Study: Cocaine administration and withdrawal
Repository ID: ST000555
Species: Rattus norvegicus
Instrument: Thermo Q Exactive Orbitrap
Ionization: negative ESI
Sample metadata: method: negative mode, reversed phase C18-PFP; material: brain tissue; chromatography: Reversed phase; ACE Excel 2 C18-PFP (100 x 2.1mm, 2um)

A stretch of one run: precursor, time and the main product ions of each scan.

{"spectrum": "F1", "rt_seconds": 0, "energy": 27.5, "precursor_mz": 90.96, "mz": [59.00, 71.04, 89.01, 90.85], "rel_int": [6, 9, 3, 100]}

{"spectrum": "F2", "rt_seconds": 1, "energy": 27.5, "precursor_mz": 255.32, "mz": [113.12, 137.07, 152.49, 169.15, 187.20, 192.34, 211.93, 219.73, 227.11, 236.19, 236.91, 238.02, 238.66, 240.92, 246.42, 255.17], "rel_int": [5, 3, 2, 10, 4, 9, 7, 5, 14, 21, 100, 35, 2, 9, 13, 54]}

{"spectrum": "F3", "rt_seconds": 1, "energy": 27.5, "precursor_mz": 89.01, "mz": [70.93, 88.95], "rel_int": [1, 100]}

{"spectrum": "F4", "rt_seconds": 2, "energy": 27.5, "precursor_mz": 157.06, "mz": [87.02, 95.05, 100.86, 110.95, 113.00, 138.12, 138.95, 157.01], "rel_int": [1, 1, 1, 1, 9, 1, 7, 100]}

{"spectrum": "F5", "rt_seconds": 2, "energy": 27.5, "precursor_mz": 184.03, "mz": [68.96, 88.97, 93.17, 96.90, 100.99, 108.99, 111.07, 123.12, 125.19, 132.86, 135.08, 136.75, 139.09, 140.17, 141.09, 147.00, 151.97, 152.99, 165.04, 166.30, 167.04, 168.20], "rel_int": [7, 78, 9, 5, 16, 5, 8, 3, 4, 3, 5, 3, 100, 38, 8, 2, 9, 9, 68, 31, 9, 2]}

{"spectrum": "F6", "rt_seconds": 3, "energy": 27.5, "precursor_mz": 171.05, "mz": [59.02, 72.90, 86.79, 99.00, 110.90, 115.09, 125.08, 126.11, 126.86, 127.90, 130.32, 139.02, 141.04, 142.98, 143.91, 152.98, 171.07], "rel_int": [1, 1, 1, 1, 3, 1, 3, 4, 28, 1, 1, 1, 1, 7, 2, 19, 100]}

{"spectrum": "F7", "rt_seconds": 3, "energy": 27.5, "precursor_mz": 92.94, "mz": [92.94], "rel_int": [100]}

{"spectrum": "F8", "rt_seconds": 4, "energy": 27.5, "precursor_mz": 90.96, "mz": [58.84, 70.98, 88.91, 91.05], "rel_int": [7, 11, 4, 100]}

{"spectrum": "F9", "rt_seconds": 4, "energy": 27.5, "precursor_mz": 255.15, "mz": [192.08, 209.83, 210.61, 227.07, 235.06, 236.84, 246.60, 255.22], "rel_int": [3, 6, 3, 11, 5, 100, 4, 27]}

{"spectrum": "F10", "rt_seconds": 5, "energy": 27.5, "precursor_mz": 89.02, "mz": [87.89, 88.92], "rel_int": [3, 100]}

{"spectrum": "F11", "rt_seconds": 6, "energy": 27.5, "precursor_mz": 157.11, "mz": [70.81, 74.92, 86.90, 92.05, 94.21, 94.87, 111.19, 113.01, 113.86, 130.08, 137.95, 138.84, 156.98], "rel_int": [1, 1, 1, 1, 2, 1, 2, 9, 1, 1, 1, 6, 100]}

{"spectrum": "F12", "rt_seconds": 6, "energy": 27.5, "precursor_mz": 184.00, "mz": [69.05, 88.92, 91.81, 100.86, 106.98, 109.20, 113.18, 125.12, 126.62, 133.19, 137.04, 139.11, 139.94, 140.85, 142.88, 153.02, 154.11, 154.88, 156.86, 165.10, 166.01, 167.19], "rel_int": [11, 40, 4, 27, 4, 15, 2, 16, 5, 2, 6, 100, 16, 5, 4, 14, 4, 26, 8, 69, 4, 8]}

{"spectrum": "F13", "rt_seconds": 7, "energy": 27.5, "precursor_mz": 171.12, "mz": [76.01, 80.96, 84.99, 99.02, 106.02, 109.11, 112.24, 113.11, 115.14, 125.14, 126.18, 126.99, 134.05, 139.12, 142.71, 152.00, 153.11, 153.89, 171.05], "rel_int": [1, 1, 1, 1, 1, 1, 1, 2, 1, 2, 7, 22, 1, 1, 1, 7, 19, 5, 100]}

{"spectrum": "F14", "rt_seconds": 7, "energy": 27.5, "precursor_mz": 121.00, "mz": [76.94, 121.01], "rel_int": [4, 100]}

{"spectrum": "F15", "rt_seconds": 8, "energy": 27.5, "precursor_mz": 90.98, "mz": [59.07, 60.90, 71.05, 88.88, 90.89], "rel_int": [4, 1, 5, 3, 100]}

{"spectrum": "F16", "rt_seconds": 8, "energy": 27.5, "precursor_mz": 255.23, "mz": [112.87, 153.20, 166.30, 191.93, 193.34, 211.12, 212.36, 236.75, 237.78, 245.61, 246.90, 255.09], "rel_int": [2, 6, 4, 21, 4, 22, 6, 100, 15, 9, 7, 31]}

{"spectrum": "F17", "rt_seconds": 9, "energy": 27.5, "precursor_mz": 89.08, "mz": [59.01, 71.08, 88.97], "rel_int": [1, 1, 100]}

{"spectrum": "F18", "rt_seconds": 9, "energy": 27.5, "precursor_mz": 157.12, "mz": [91.02, 100.95, 111.06, 113.00, 116.92, 127.10, 128.00, 128.88, 137.06, 138.99, 140.02, 157.07], "rel_int": [1, 1, 2, 5, 2, 1, 1, 2, 1, 6, 1, 100]}

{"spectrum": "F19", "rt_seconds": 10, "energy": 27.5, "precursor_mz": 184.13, "mz": [69.05, 88.95, 92.00, 95.10, 96.93, 109.06, 116.96, 119.96, 123.13, 123.94, 124.97, 139.04, 139.99, 140.98, 142.06, 145.04, 155.22, 165.10, 166.05, 166.87], "rel_int": [10, 55, 5, 4, 23, 2, 2, 2, 3, 4, 9, 100, 10, 23, 6, 4, 3, 91, 11, 11]}

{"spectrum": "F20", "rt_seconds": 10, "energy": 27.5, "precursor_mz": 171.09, "mz": [99.19, 109.13, 111.14, 125.08, 125.96, 127.15, 128.08, 130.06, 139.04, 141.16, 143.07, 151.88, 153.05, 154.14, 170.98], "rel_int": [1, 1, 1, 6, 4, 19, 4, 1, 3, 1, 1, 9, 10, 2, 100]}

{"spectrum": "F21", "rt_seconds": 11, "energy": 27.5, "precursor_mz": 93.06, "mz": [92.99], "rel_int": [100]}

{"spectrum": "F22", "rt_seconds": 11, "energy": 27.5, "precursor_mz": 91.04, "mz": [58.93, 71.00, 88.96, 90.92], "rel_int": [4, 10, 5, 100]}

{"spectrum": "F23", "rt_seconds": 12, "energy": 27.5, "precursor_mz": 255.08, "mz": [129.00, 139.24, 152.11, 184.33, 192.16, 193.16, 209.22, 210.14, 211.02, 211.93, 225.98, 235.79, 236.83, 237.85, 241.13, 246.62, 255.28], "rel_int": [2, 3, 3, 2, 6, 2, 4, 5, 20, 4, 4, 17, 100, 12, 4, 7, 57]}

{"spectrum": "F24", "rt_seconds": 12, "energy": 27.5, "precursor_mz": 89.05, "mz": [58.96, 89.00], "rel_int": [1, 100]}

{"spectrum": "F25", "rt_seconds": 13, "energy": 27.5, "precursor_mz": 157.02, "mz": [71.00, 87.01, 95.02, 98.98, 101.12, 113.05, 113.89, 117.05, 128.70, 130.01, 138.06, 139.03, 157.17], "rel_int": [1, 2, 1, 1, 1, 10, 1, 1, 2, 1, 1, 9, 100]}

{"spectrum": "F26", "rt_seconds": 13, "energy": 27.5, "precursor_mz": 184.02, "mz": [56.83, 68.81, 82.81, 88.84, 93.24, 97.00, 101.06, 124.98, 134.93, 137.26, 138.99, 140.16, 141.17, 142.27, 152.67, 155.02, 164.96, 166.03, 167.12, 168.00, 173.96, 183.93], "rel_int": [11, 11, 3, 88, 4, 24, 6, 16, 4, 6, 100, 63, 16, 5, 3, 16, 63, 23, 9, 7, 10, 22]}

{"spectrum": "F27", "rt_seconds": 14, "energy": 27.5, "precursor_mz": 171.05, "mz": [59.03, 83.18, 97.07, 98.87, 109.20, 114.86, 125.03, 126.11, 127.09, 127.84, 138.23, 139.07, 141.94, 152.74, 153.35, 156.11, 171.08], "rel_int": [2, 4, 2, 1, 3, 5, 4, 6, 15, 3, 1, 2, 1, 19, 8, 1, 100]}

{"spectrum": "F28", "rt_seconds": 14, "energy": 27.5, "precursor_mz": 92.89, "mz": [92.92], "rel_int": [100]}

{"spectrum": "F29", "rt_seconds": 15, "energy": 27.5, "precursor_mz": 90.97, "mz": [59.01, 70.94, 88.99, 90.97], "rel_int": [4, 8, 4, 100]}

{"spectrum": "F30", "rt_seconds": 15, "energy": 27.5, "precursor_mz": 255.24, "mz": [184.00, 187.08, 192.03, 198.69, 211.06, 212.03, 217.99, 222.94, 226.28, 232.97, 233.96, 236.74, 237.86, 245.03, 255.03], "rel_int": [5, 4, 6, 3, 5, 2, 2, 3, 6, 3, 3, 100, 20, 3, 59]}

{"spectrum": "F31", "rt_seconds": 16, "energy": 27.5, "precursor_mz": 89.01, "mz": [87.96, 88.93], "rel_int": [6, 100]}

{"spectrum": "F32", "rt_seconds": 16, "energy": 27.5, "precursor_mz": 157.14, "mz": [87.03, 111.10, 112.35, 113.10, 137.93, 139.02, 140.07, 156.99], "rel_int": [1, 2, 3, 8, 1, 5, 1, 100]}

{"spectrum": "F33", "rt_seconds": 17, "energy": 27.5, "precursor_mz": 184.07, "mz": [68.87, 88.97, 91.98, 93.18, 94.03, 101.07, 109.14, 109.79, 121.27, 126.14, 132.91, 136.97, 138.97, 140.05, 140.92, 150.76, 153.11, 155.02, 156.11, 165.09, 166.26, 167.14], "rel_int": [15, 52, 10, 4, 3, 11, 20, 5, 10, 11, 8, 5, 100, 47, 62, 4, 19, 16, 13, 45, 24, 6]}

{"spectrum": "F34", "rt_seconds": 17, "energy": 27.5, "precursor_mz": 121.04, "mz": [76.94, 120.88], "rel_int": [2, 100]}

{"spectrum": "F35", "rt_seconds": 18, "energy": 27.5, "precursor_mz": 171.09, "mz": [59.16, 71.00, 80.83, 95.08, 98.71, 108.98, 112.89, 123.06, 125.07, 126.06, 127.02, 127.86, 135.21, 140.05, 140.83, 142.27, 150.73, 152.03, 152.93, 153.97, 162.95, 170.97], "rel_int": [2, 1, 2, 1, 2, 2, 2, 1, 2, 2, 38, 1, 1, 2, 2, 3, 2, 6, 25, 1, 1, 100]}

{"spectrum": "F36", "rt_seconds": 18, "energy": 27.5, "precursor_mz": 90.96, "mz": [59.01, 70.96, 88.66, 90.91], "rel_int": [5, 7, 3, 100]}

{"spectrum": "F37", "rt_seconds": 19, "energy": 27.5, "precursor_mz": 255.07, "mz": [183.09, 192.06, 195.16, 208.90, 210.05, 228.12, 236.83, 237.76, 244.79, 245.91, 246.91, 254.97], "rel_int": [4, 2, 2, 5, 13, 2, 100, 10, 3, 14, 4, 28]}

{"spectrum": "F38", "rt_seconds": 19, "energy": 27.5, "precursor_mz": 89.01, "mz": [88.86], "rel_int": [100]}

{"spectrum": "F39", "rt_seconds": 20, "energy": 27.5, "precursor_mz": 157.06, "mz": [70.96, 100.85, 111.07, 113.09, 113.93, 127.03, 129.10, 138.13, 139.11, 157.05], "rel_int": [1, 2, 1, 6, 1, 1, 1, 2, 5, 100]}

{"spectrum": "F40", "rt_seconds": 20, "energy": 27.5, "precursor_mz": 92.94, "mz": [92.92], "rel_int": [100]}

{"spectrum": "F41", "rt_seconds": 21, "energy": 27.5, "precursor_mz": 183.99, "mz": [68.93, 88.87, 93.04, 96.85, 101.02, 109.90, 112.78, 124.99, 126.04, 127.02, 137.90, 139.02, 140.11, 150.87, 154.02, 154.88, 157.13, 165.04, 165.97, 166.90, 175.80, 184.09], "rel_int": [12, 26, 5, 8, 9, 3, 3, 11, 11, 5, 4, 100, 5, 5, 16, 3, 9, 64, 10, 5, 9, 4]}

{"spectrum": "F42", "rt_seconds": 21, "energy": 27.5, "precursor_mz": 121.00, "mz": [77.04, 92.71, 120.94], "rel_int": [3, 1, 100]}

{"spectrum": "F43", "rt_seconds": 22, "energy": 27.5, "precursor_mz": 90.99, "mz": [59.03, 70.99, 88.97, 90.94], "rel_int": [5, 5, 4, 100]}

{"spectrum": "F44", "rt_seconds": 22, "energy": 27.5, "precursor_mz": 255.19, "mz": [113.25, 119.82, 193.12, 210.77, 211.84, 221.31, 233.85, 235.93, 237.00, 237.92, 239.98, 245.77, 246.72, 255.16], "rel_int": [4, 3, 2, 10, 9, 2, 2, 4, 100, 4, 2, 6, 4, 30]}

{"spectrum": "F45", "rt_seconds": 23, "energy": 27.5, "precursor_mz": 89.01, "mz": [71.06, 88.85], "rel_int": [1, 100]}

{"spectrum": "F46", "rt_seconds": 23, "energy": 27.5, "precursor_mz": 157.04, "mz": [98.98, 110.77, 112.14, 113.15, 116.99, 128.97, 138.19, 139.01, 157.00], "rel_int": [2, 1, 1, 5, 1, 1, 2, 6, 100]}

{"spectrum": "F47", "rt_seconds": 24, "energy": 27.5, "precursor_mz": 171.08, "mz": [83.11, 95.13, 97.03, 99.12, 105.97, 109.23, 111.97, 113.00, 124.07, 125.04, 126.27, 126.95, 128.15, 139.04, 140.12, 142.91, 144.14, 152.97, 153.75, 171.05], "rel_int": [3, 2, 3, 2, 1, 4, 1, 1, 1, 12, 9, 25, 4, 2, 1, 2, 2, 28, 2, 100]}

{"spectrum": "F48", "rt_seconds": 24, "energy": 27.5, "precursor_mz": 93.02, "mz": [92.91], "rel_int": [100]}

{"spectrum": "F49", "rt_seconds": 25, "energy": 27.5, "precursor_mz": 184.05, "mz": [57.12, 67.12, 69.08, 89.02, 91.89, 93.26, 97.02, 101.04, 111.91, 121.20, 122.11, 122.98, 125.13, 126.93, 139.03, 139.85, 141.09, 157.17, 165.05, 166.05, 166.90, 184.14], "rel_int": [7, 6, 11, 86, 15, 8, 17, 7, 4, 17, 4, 6, 14, 17, 100, 22, 18, 7, 81, 24, 8, 4]}

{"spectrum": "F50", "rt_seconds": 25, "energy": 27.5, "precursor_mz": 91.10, "mz": [58.98, 70.95, 89.01, 90.97], "rel_int": [4, 6, 2, 100]}

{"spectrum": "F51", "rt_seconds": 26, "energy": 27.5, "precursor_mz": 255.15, "mz": [112.86, 142.04, 153.41, 191.87, 192.97, 193.88, 197.37, 211.11, 232.18, 233.56, 236.21, 236.87, 237.90, 239.26, 240.12, 245.45, 246.76, 254.76], "rel_int": [4, 2, 3, 5, 4, 4, 3, 17, 11, 2, 23, 100, 18, 16, 4, 9, 10, 23]}

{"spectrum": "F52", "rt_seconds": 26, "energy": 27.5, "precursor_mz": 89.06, "mz": [88.94], "rel_int": [100]}

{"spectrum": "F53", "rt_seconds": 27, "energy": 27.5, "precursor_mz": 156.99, "mz": [96.89, 98.94, 101.06, 113.08, 114.05, 117.11, 125.92, 127.91, 138.90, 157.12], "rel_int": [1, 1, 1, 9, 2, 1, 2, 2, 10, 100]}

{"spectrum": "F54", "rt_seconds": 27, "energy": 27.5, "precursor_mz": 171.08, "mz": [74.99, 86.86, 97.15, 125.28, 127.03, 127.98, 151.95, 153.11, 154.05, 171.06], "rel_int": [1, 2, 1, 6, 20, 3, 1, 12, 5, 100]}

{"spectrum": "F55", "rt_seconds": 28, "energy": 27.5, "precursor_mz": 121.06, "mz": [76.84, 77.44, 120.89], "rel_int": [3, 1, 100]}

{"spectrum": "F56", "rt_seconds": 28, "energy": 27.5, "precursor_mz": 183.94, "mz": [57.06, 68.74, 89.01, 92.02, 97.65, 100.86, 103.05, 111.05, 121.99, 123.15, 125.04, 137.13, 138.31, 139.01, 140.31, 141.05, 143.12, 151.01, 155.08, 156.24, 165.10, 165.95], "rel_int": [12, 10, 73, 8, 8, 14, 8, 21, 14, 10, 13, 7, 22, 100, 37, 13, 7, 8, 7, 7, 35, 31]}

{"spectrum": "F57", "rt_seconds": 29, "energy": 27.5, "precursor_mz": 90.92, "mz": [58.97, 70.90, 88.95, 90.89], "rel_int": [5, 5, 3, 100]}

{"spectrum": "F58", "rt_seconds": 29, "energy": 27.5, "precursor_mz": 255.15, "mz": [100.63, 192.14, 193.18, 197.43, 210.98, 231.80, 236.03, 236.89, 237.87, 238.50, 246.38, 254.85, 255.47], "rel_int": [3, 3, 8, 10, 8, 8, 35, 100, 19, 3, 9, 20, 12]}

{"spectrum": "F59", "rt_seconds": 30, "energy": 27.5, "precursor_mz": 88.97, "mz": [87.94, 88.93], "rel_int": [2, 100]}

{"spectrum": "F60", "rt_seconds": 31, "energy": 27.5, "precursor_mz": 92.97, "mz": [92.95], "rel_int": [100]}

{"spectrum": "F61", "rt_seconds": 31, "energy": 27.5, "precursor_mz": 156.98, "mz": [97.05, 99.09, 112.98, 117.05, 127.02, 128.03, 128.94, 139.01, 157.11], "rel_int": [1, 1, 7, 1, 1, 1, 2, 6, 100]}

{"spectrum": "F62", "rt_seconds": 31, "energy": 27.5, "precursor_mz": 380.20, "mz": [158.72, 181.01, 263.99, 281.99, 282.99, 316.77, 319.88, 336.11, 336.88, 349.42, 360.93, 361.96, 363.29, 370.30], "rel_int": [12, 2, 3, 100, 15, 5, 2, 4, 2, 2, 3, 14, 3, 9]}

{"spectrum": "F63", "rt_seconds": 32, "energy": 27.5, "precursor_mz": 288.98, "mz": [271.00], "rel_int": [100]}
